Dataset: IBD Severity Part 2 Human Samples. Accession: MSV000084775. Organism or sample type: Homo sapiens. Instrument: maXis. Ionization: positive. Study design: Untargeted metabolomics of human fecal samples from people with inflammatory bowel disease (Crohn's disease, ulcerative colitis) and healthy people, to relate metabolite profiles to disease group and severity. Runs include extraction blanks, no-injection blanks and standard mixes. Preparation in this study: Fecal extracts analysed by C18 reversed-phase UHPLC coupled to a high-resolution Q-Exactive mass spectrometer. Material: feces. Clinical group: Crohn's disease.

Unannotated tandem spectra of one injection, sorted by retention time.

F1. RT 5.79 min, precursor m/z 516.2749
494.250 [2]; 493.248 [5]; 467.261 [6]; 466.255 [26]; 465.252 [100]; 449.244 [3]; 448.245 [7]; 447.242 [32]; 431.240 [3]; 430.230 [4]; 429.231 [24]

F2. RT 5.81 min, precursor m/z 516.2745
514.355 [3]; 493.244 [4]; 467.251 [5]; 466.255 [19]; 465.254 [100]; 463.233 [2]; 448.241 [6]; 447.241 [28]; 445.210 [2]; 430.233 [5]; 429.234 [20]; 427.215 [2]; 413.251 [2]; 411.220 [3]; 180.102 [2]; 84.960 [2]

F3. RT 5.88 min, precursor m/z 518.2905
516.373 [3]; 501.315 [3]; 495.261 [3]; 477.253 [3]; 467.263 [9]; 466.259 [4]; 465.250 [12]; 450.260 [16]; 449.254 [44]; 448.241 [3]; 447.241 [18]; 433.249 [3]; 432.253 [14]; 431.247 [100]; 429.231 [6]; 414.240 [19]; 413.239 [61]; 397.224 [3]; 396.237 [8]; 395.224 [21]; 387.267 [3]; 319.247 [2]

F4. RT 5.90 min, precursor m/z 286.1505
202.057 [7]; 201.054 [100]; 187.078 [3]; 173.060 [13]; 172.048 [4]; 171.045 [37]; 159.044 [10]; 151.099 [3]; 144.052 [7]; 143.049 [52]; 136.048 [3]; 135.044 [65]; 131.051 [2]; 129.071 [2]; 117.070 [2]; 116.058 [5]; 115.054 [83]; 103.057 [4]; 97.991 [2]; 93.071 [2]; 91.054 [2]; 84.957 [2]

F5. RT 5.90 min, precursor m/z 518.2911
496.269 [3]; 495.264 [18]; 491.306 [3]; 477.250 [3]; 468.273 [17]; 467.269 [36]; 466.253 [3]; 465.251 [9]; 451.261 [5]; 450.262 [24]; 449.256 [82]; 448.238 [5]; 447.243 [22]; 432.250 [33]; 431.248 [100]; 430.239 [3]; 429.229 [10]; 414.239 [19]; 413.238 [51]; 397.220 [3]; 396.233 [4]; 395.226 [16]

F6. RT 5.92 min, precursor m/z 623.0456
558.017 [32]; 541.009 [12]; 540.007 [100]; 477.991 [36]; 475.991 [21]; 457.988 [6]; 455.987 [15]; 415.972 [13]; 413.977 [11]; 393.972 [20]; 353.957 [5]; 351.963 [4]; 331.957 [7]; 289.942 [6]

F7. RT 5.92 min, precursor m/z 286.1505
202.058 [8]; 201.055 [93]; 173.061 [12]; 171.047 [40]; 159.044 [17]; 151.098 [7]; 144.054 [6]; 143.049 [41]; 138.057 [3]; 136.048 [16]; 135.044 [70]; 131.048 [6]; 129.065 [7]; 128.063 [4]; 116.058 [16]; 115.055 [100]; 112.074 [5]; 105.070 [15]; 103.054 [5]; 95.085 [6]; 84.961 [13]; 77.038 [7]

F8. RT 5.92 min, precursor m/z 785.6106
392.282 [4]; 391.284 [5]; 376.290 [4]; 375.286 [17]; 374.278 [7]; 373.278 [14]; 359.285 [2]; 358.282 [30]; 357.280 [100]; 356.263 [2]; 355.264 [13]; 340.273 [3]; 339.267 [17]; 309.260 [2]; 261.184 [2]; 237.183 [2]; 235.172 [2]; 203.178 [3]; 201.160 [2]; 189.161 [2]; 161.133 [2]; 135.116 [3]

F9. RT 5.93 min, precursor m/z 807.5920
466.256 [2]; 431.278 [4]; 416.283 [29]; 415.282 [100]; 414.272 [13]; 413.268 [55]

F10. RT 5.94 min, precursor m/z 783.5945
393.289 [2]; 392.287 [17]; 391.284 [56]; 375.280 [4]; 374.277 [27]; 373.274 [100]; 357.274 [2]; 356.268 [15]; 355.264 [61]; 338.258 [3]; 337.253 [12]; 310.261 [7]; 309.258 [28]

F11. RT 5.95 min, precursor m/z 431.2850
429.230 [100]; 412.225 [21]; 411.220 [72]; 402.257 [12]; 401.752 [29]; 401.251 [46]; 393.250 [15]; 392.749 [26]; 392.247 [48]; 357.273 [7]; 356.265 [11]; 355.263 [48]; 309.258 [19]; 215.180 [17]; 201.161 [10]; 199.147 [8]; 159.117 [7]; 147.116 [8]; 145.103 [13]; 133.101 [10]; 119.085 [11]; 81.071 [8]

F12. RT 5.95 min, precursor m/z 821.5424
819.510 [100]; 806.524 [6]; 805.522 [29]; 625.879 [7]; 625.376 [17]; 624.870 [44]; 624.369 [61]; 606.403 [9]; 605.893 [10]; 605.398 [18]; 436.253 [13]; 435.248 [69]; 431.240 [7]; 430.244 [16]; 429.242 [48]; 413.269 [20]; 410.262 [9]; 391.286 [25]; 374.278 [10]; 373.274 [46]; 355.263 [17]; 309.259 [11]

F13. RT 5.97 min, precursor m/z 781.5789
393.291 [3]; 392.288 [17]; 391.284 [57]; 375.280 [4]; 374.277 [26]; 373.274 [100]; 357.270 [2]; 356.267 [15]; 355.263 [56]; 338.257 [3]; 337.253 [11]; 310.261 [6]; 309.258 [25]

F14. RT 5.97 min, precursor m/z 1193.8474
806.553 [2]; 805.550 [14]; 804.548 [52]; 803.544 [100]; 606.401 [2]; 605.898 [5]; 605.398 [6]; 431.278 [3]; 415.274 [5]; 414.271 [25]; 413.267 [97]

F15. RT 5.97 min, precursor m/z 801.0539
606.901 [2]; 606.399 [6]; 605.898 [13]; 605.396 [18]; 431.278 [3]; 415.273 [2]; 414.270 [20]; 413.267 [100]; 391.285 [5]

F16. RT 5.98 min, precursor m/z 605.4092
596.385 [4]; 419.767 [5]; 419.265 [7]; 413.266 [3]; 412.254 [5]; 411.762 [3]; 411.260 [19]; 410.759 [55]; 410.258 [100]; 402.760 [3]; 402.259 [4]; 401.754 [19]; 401.252 [41]; 392.286 [3]; 392.245 [9]; 391.284 [13]; 374.278 [6]; 373.274 [32]; 356.266 [9]; 355.263 [25]; 337.253 [7]; 309.257 [10]

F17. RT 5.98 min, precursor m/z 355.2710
310.260 [16]; 309.257 [66]; 227.181 [18]; 215.178 [9]; 213.164 [19]; 201.162 [11]; 199.148 [30]; 173.132 [10]; 161.131 [8]; 159.117 [20]; 157.101 [14]; 149.132 [28]; 147.118 [19]; 146.105 [11]; 145.101 [100]; 133.101 [14]; 131.085 [9]; 121.101 [11]; 109.101 [12]; 107.086 [16]; 105.069 [9]; 95.086 [9]

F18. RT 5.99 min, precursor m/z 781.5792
393.291 [2]; 392.287 [15]; 391.284 [56]; 375.280 [4]; 374.276 [26]; 373.273 [100]; 356.265 [16]; 355.263 [60]; 338.260 [3]; 337.253 [13]; 310.261 [7]; 309.258 [32]

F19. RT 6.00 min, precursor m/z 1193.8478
819.493 [4]; 805.546 [18]; 804.547 [55]; 803.541 [100]; 605.901 [3]; 605.394 [5]; 431.275 [5]; 416.276 [4]; 414.269 [33]; 413.267 [94]

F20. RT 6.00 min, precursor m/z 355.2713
310.256 [13]; 309.259 [71]; 227.181 [14]; 215.178 [11]; 201.164 [19]; 200.149 [13]; 199.149 [26]; 187.147 [11]; 185.133 [15]; 173.131 [16]; 171.118 [13]; 159.116 [18]; 149.132 [35]; 147.118 [19]; 146.107 [13]; 145.101 [100]; 133.099 [11]; 131.086 [17]; 119.085 [18]; 107.085 [27]; 95.085 [13]; 93.070 [20]

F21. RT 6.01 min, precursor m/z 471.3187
469.340 [38]; 469.285 [15]; 465.261 [33]; 447.233 [16]; 439.076 [15]; 436.252 [16]; 435.244 [100]; 429.740 [17]; 429.227 [30]; 416.222 [14]; 413.263 [37]; 411.220 [18]; 234.865 [14]; 195.961 [15]; 99.041 [16]; 80.947 [16]

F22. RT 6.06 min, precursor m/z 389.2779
353.248 [20]; 335.238 [17]; 326.256 [15]; 325.252 [59]; 307.243 [20]; 213.164 [32]; 211.149 [19]; 199.148 [33]; 197.133 [22]; 185.134 [12]; 173.133 [10]; 171.117 [9]; 161.132 [15]; 159.117 [24]; 157.102 [16]; 147.117 [100]; 145.101 [48]; 133.102 [20]; 121.102 [10]; 119.086 [21]; 107.086 [16]; 105.070 [17]

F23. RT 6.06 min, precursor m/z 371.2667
353.245 [10]; 325.253 [37]; 307.241 [18]; 268.264 [28]; 243.137 [12]; 213.165 [23]; 211.148 [11]; 199.148 [19]; 197.131 [17]; 173.132 [8]; 171.117 [11]; 161.132 [15]; 159.118 [18]; 157.101 [11]; 148.120 [13]; 147.117 [100]; 145.102 [49]; 133.102 [14]; 131.085 [10]; 119.086 [14]; 107.085 [16]; 105.070 [16]

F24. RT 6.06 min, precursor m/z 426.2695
410.203 [22]; 409.203 [77]; 408.243 [67]; 373.261 [31]; 354.244 [31]; 353.245 [91]; 336.235 [22]; 335.240 [44]; 326.250 [29]; 325.253 [100]; 285.241 [83]; 213.162 [37]; 210.968 [32]; 200.149 [23]; 199.147 [34]; 197.129 [23]; 191.140 [21]; 183.120 [23]; 147.117 [48]; 113.062 [23]; 111.083 [34]; 105.068 [29]

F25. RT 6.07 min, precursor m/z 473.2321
464.236 [4]; 463.238 [18]; 447.237 [4]; 446.228 [25]; 445.226 [100]; 436.726 [4]; 436.226 [3]; 434.243 [4]; 433.231 [8]; 429.236 [2]; 428.217 [12]; 427.213 [47]; 412.252 [2]; 411.250 [10]

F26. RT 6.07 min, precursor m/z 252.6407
241.126 [22]; 233.072 [25]; 232.123 [81]; 223.117 [100]; 215.063 [21]; 214.113 [52]; 204.109 [11]; 201.162 [14]; 201.120 [19]; 199.147 [11]; 197.049 [19]; 195.105 [11]; 192.114 [11]; 179.039 [13]; 161.133 [12]; 147.118 [18]; 121.101 [16]; 119.084 [12]; 107.084 [15]; 105.069 [12]; 95.086 [11]; 56.964 [13]

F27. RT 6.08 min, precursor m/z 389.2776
353.249 [17]; 335.237 [13]; 326.257 [13]; 325.253 [66]; 307.242 [25]; 213.164 [29]; 211.148 [18]; 199.148 [32]; 197.133 [18]; 185.133 [12]; 171.117 [10]; 161.133 [17]; 159.117 [20]; 157.101 [15]; 148.121 [10]; 147.117 [100]; 145.101 [50]; 133.101 [19]; 131.086 [10]; 119.086 [20]; 107.086 [16]; 105.070 [19]

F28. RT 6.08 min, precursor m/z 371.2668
335.236 [9]; 325.253 [39]; 307.242 [14]; 243.140 [9]; 213.164 [22]; 211.148 [12]; 199.149 [34]; 197.132 [18]; 185.132 [9]; 173.133 [12]; 171.117 [11]; 161.132 [13]; 159.116 [15]; 157.101 [12]; 147.117 [100]; 145.102 [44]; 143.086 [9]; 133.101 [23]; 131.085 [11]; 119.086 [19]; 107.086 [14]; 105.070 [16]

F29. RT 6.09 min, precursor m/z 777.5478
390.273 [6]; 389.269 [23]; 373.265 [4]; 372.261 [25]; 371.258 [100]; 354.250 [3]; 353.248 [11]; 326.258 [4]; 325.254 [22]

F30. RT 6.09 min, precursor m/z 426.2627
417.244 [71]; 411.295 [12]; 408.739 [72]; 408.239 [61]; 371.258 [100]; 353.246 [41]; 335.235 [15]; 326.254 [24]; 325.251 [81]; 295.155 [15]; 292.941 [12]; 285.240 [26]; 217.157 [20]; 213.164 [26]; 161.140 [13]; 147.116 [33]; 145.100 [14]; 90.977 [13]

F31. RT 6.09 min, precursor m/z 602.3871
445.214 [3]; 428.763 [3]; 427.757 [6]; 427.256 [15]; 426.754 [55]; 426.254 [100]; 418.249 [9]; 417.752 [9]; 417.246 [13]; 409.248 [4]; 408.744 [9]; 408.241 [13]; 372.267 [3]; 371.260 [10]; 325.258 [3]

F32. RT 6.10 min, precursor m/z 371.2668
325.253 [16]; 307.243 [12]; 213.164 [23]; 211.148 [16]; 199.148 [34]; 197.132 [12]; 185.133 [14]; 183.118 [13]; 173.133 [14]; 171.117 [21]; 159.116 [23]; 157.102 [15]; 148.120 [12]; 147.117 [100]; 145.101 [56]; 133.100 [20]; 131.085 [15]; 121.102 [16]; 119.085 [34]; 107.085 [17]; 105.070 [28]; 95.085 [13]

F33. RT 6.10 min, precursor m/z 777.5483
390.272 [6]; 389.269 [25]; 373.271 [5]; 372.261 [27]; 371.259 [100]; 355.261 [3]; 354.254 [3]; 353.247 [8]; 326.256 [4]; 325.255 [17]

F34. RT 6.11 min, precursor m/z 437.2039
435.250 [100]; 434.226 [45]; 427.225 [79]; 426.252 [40]; 417.243 [45]; 356.272 [51]; 303.119 [45]; 175.149 [45]; 166.016 [41]; 161.133 [54]; 119.086 [53]

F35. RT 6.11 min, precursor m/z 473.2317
470.310 [5]; 465.244 [5]; 464.238 [8]; 463.237 [23]; 451.248 [5]; 447.237 [29]; 446.229 [29]; 445.226 [100]; 436.720 [6]; 436.221 [5]; 435.253 [6]; 434.236 [6]; 433.233 [7]; 429.724 [3]; 429.236 [10]; 428.717 [4]; 428.215 [21]; 427.216 [52]; 411.252 [13]; 409.206 [4]; 147.118 [3]; 80.951 [4]

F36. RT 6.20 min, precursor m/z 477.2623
468.269 [8]; 467.268 [28]; 450.258 [32]; 449.258 [100]; 447.239 [12]; 433.223 [6]; 432.247 [23]; 431.248 [87]; 413.237 [36]; 395.228 [26]; 384.055 [6]; 355.122 [7]; 229.163 [6]; 224.938 [7]

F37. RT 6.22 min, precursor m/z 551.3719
467.278 [6]; 437.264 [5]; 427.323 [4]; 427.273 [5]; 426.278 [21]; 394.113 [5]; 328.851 [4]; 301.187 [5]; 261.180 [4]; 260.183 [7]; 259.182 [45]; 182.111 [5]; 180.102 [100]; 137.115 [10]; 136.112 [75]; 135.099 [5]; 134.101 [8]; 124.077 [6]

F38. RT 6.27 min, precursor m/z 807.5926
609.421 [2]; 608.921 [5]; 608.417 [5]; 434.296 [5]; 433.292 [15]; 417.290 [5]; 416.286 [27]; 415.282 [100]; 358.283 [3]; 357.279 [12]

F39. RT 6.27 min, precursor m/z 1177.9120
788.602 [2]; 787.600 [15]; 786.597 [52]; 785.593 [100]; 768.584 [6]; 767.582 [12]; 394.304 [2]; 393.300 [8]; 376.293 [11]; 375.290 [46]; 359.287 [4]; 358.283 [24]; 357.279 [96]; 339.269 [3]

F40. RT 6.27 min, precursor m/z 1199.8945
810.583 [3]; 809.582 [14]; 808.577 [50]; 807.574 [100]; 608.923 [2]; 608.421 [3]; 434.296 [3]; 433.293 [9]; 417.288 [3]; 416.286 [15]; 415.282 [62]

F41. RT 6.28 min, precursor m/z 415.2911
413.236 [81]; 396.227 [27]; 395.227 [44]; 358.284 [30]; 357.278 [100]; 275.201 [23]; 261.185 [14]; 247.173 [18]; 221.155 [16]; 215.177 [23]; 201.164 [20]; 187.149 [14]; 161.133 [32]; 149.133 [15]; 147.118 [25]; 135.117 [31]; 133.101 [24]; 121.100 [17]; 109.101 [23]; 107.086 [22]; 105.070 [14]; 81.068 [13]

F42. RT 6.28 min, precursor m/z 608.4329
600.417 [2]; 599.914 [4]; 599.412 [4]; 467.268 [4]; 450.261 [3]; 449.257 [7]; 431.246 [4]; 421.778 [3]; 421.277 [6]; 412.775 [5]; 412.275 [8]; 403.770 [3]; 403.268 [5]; 394.262 [2]; 375.289 [2]; 359.286 [3]; 358.282 [25]; 357.279 [100]; 339.270 [4]

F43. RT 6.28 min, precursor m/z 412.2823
396.234 [5]; 395.229 [9]; 358.283 [28]; 357.279 [100]; 339.269 [7]; 321.259 [4]; 275.200 [7]; 261.187 [5]; 247.172 [5]; 223.167 [4]; 215.181 [6]; 207.140 [4]; 203.181 [4]; 201.165 [4]; 195.139 [4]; 161.132 [4]; 149.133 [5]; 147.117 [5]; 135.117 [9]; 121.102 [5]; 109.101 [4]; 107.087 [5]

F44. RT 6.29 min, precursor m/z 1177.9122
788.602 [2]; 787.599 [15]; 786.596 [46]; 785.593 [99]; 768.588 [6]; 767.581 [11]; 394.303 [3]; 393.301 [9]; 377.298 [2]; 376.293 [14]; 375.290 [52]; 359.284 [3]; 358.283 [24]; 357.279 [100]; 339.267 [3]

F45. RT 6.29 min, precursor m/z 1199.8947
810.583 [3]; 809.582 [15]; 808.578 [51]; 807.574 [100]; 608.419 [2]; 434.295 [2]; 433.293 [10]; 417.288 [3]; 416.285 [16]; 415.282 [65]

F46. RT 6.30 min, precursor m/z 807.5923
608.922 [4]; 608.419 [5]; 434.297 [4]; 433.293 [15]; 417.289 [4]; 416.286 [27]; 415.282 [100]; 358.284 [3]; 357.280 [8]

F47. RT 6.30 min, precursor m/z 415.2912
413.236 [83]; 396.231 [21]; 395.225 [46]; 358.284 [25]; 357.279 [100]; 275.202 [16]; 261.184 [14]; 229.198 [18]; 215.180 [15]; 201.164 [25]; 195.140 [15]; 181.126 [17]; 175.150 [26]; 161.131 [21]; 147.115 [22]; 135.116 [24]; 133.101 [22]; 121.099 [15]; 119.086 [35]; 107.087 [14]; 95.087 [17]; 93.071 [27]

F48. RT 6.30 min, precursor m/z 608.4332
599.917 [4]; 599.418 [3]; 590.913 [3]; 590.412 [3]; 467.266 [5]; 450.261 [3]; 449.258 [8]; 431.249 [4]; 421.781 [3]; 421.281 [5]; 412.775 [5]; 412.275 [7]; 403.771 [3]; 403.271 [7]; 394.263 [2]; 359.287 [5]; 358.283 [27]; 357.279 [100]; 339.270 [4]

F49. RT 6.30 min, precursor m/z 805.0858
609.922 [2]; 609.424 [7]; 608.921 [14]; 608.419 [21]; 434.295 [4]; 433.292 [16]; 416.286 [20]; 415.282 [100]; 357.279 [3]

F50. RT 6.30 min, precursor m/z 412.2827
397.303 [10]; 395.224 [7]; 359.289 [5]; 358.283 [32]; 357.279 [100]; 339.268 [7]; 275.202 [6]; 261.186 [5]; 247.170 [7]; 243.208 [3]; 235.169 [3]; 221.153 [4]; 215.180 [6]; 195.140 [5]; 181.126 [3]; 163.148 [4]; 153.096 [3]; 147.118 [5]; 145.101 [3]; 135.117 [5]; 133.100 [3]; 119.086 [4]

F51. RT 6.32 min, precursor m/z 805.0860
609.417 [4]; 608.920 [6]; 608.423 [8]; 434.298 [3]; 433.291 [19]; 417.292 [2]; 416.286 [21]; 415.282 [100]; 414.270 [11]; 413.267 [33]; 357.278 [4]

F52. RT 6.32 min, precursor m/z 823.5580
821.525 [100]; 757.198 [10]; 627.392 [20]; 468.265 [11]; 467.263 [18]; 465.246 [10]; 451.240 [19]; 449.257 [29]; 447.244 [19]; 436.247 [10]; 435.255 [24]; 432.269 [13]; 431.251 [23]; 429.239 [21]; 429.198 [11]; 413.245 [10]; 357.277 [20]; 339.268 [12]; 147.117 [11]; 123.043 [10]

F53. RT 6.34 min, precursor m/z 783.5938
375.284 [5]; 374.277 [25]; 373.274 [64]; 359.284 [3]; 358.282 [10]; 357.278 [44]; 356.269 [29]; 355.263 [100]; 339.270 [4]; 338.255 [7]; 337.254 [31]; 319.244 [3]; 313.219 [2]; 211.152 [2]; 181.120 [2]; 161.134 [2]

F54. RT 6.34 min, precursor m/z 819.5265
801.514 [9]; 624.386 [8]; 466.257 [8]; 465.249 [21]; 448.256 [25]; 447.243 [100]; 435.193 [8]; 430.241 [11]; 429.228 [30]; 413.265 [8]; 408.309 [8]

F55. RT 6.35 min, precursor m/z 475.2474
473.323 [76]; 465.256 [19]; 449.243 [7]; 448.247 [54]; 447.243 [100]; 438.732 [11]; 438.249 [7]; 436.261 [6]; 435.248 [14]; 432.248 [6]; 431.244 [16]; 430.231 [17]; 429.234 [74]; 412.220 [6]; 411.223 [9]; 241.147 [6]; 80.949 [6]

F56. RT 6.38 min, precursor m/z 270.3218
187.226 [26]; 186.222 [100]; 186.198 [6]; 184.206 [18]; 85.100 [4]; 84.960 [9]

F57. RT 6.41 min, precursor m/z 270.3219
227.947 [3]; 187.226 [15]; 186.221 [100]; 184.210 [15]; 114.918 [3]; 102.126 [14]; 100.112 [6]; 85.101 [6]

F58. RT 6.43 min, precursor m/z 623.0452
558.017 [30]; 541.010 [9]; 540.006 [100]; 478.989 [5]; 477.990 [34]; 475.993 [20]; 455.992 [15]; 415.974 [15]; 413.977 [9]; 393.973 [18]; 351.960 [9]; 331.957 [9]; 290.929 [5]; 289.945 [9]

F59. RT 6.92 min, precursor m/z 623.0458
559.022 [4]; 558.018 [31]; 541.009 [12]; 540.005 [100]; 478.989 [6]; 477.990 [44]; 475.992 [20]; 457.984 [8]; 455.987 [20]; 415.974 [15]; 413.977 [16]; 393.970 [23]; 353.956 [4]; 351.961 [5]; 333.948 [5]; 331.952 [8]; 329.963 [5]; 290.926 [4]; 289.945 [7]; 287.944 [4]

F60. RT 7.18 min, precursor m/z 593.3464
591.392 [5]; 551.221 [5]; 541.025 [5]; 475.214 [6]; 374.987 [5]; 302.162 [16]; 301.157 [100]; 300.140 [8]; 291.029 [5]; 271.142 [6]; 262.919 [6]; 181.105 [9]; 180.102 [33]; 136.919 [8]; 126.091 [5]

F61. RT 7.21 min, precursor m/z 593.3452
475.211 [5]; 372.700 [5]; 302.157 [23]; 301.155 [100]; 180.104 [20]

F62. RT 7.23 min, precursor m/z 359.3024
359.300 [15]; 249.187 [12]; 201.166 [11]; 189.164 [16]; 163.149 [27]; 161.134 [24]; 149.132 [59]; 147.115 [12]; 137.129 [13]; 135.118 [100]; 133.102 [35]; 123.116 [13]; 121.102 [65]; 119.087 [19]; 109.101 [62]; 107.086 [43]; 105.069 [13]; 97.100 [10]; 95.086 [79]; 93.069 [35]; 81.071 [32]; 79.054 [10]

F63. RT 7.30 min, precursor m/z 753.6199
360.298 [28]; 359.295 [100]; 342.286 [2]; 341.285 [15]; 324.282 [3]; 323.271 [11]; 277.213 [3]; 263.200 [5]; 249.187 [6]; 245.225 [3]; 223.170 [3]; 217.196 [2]; 209.153 [4]; 195.139 [7]; 191.181 [4]; 177.164 [5]; 169.121 [4]; 163.148 [8]; 149.133 [7]; 137.134 [3]; 123.116 [3]; 109.101 [3]
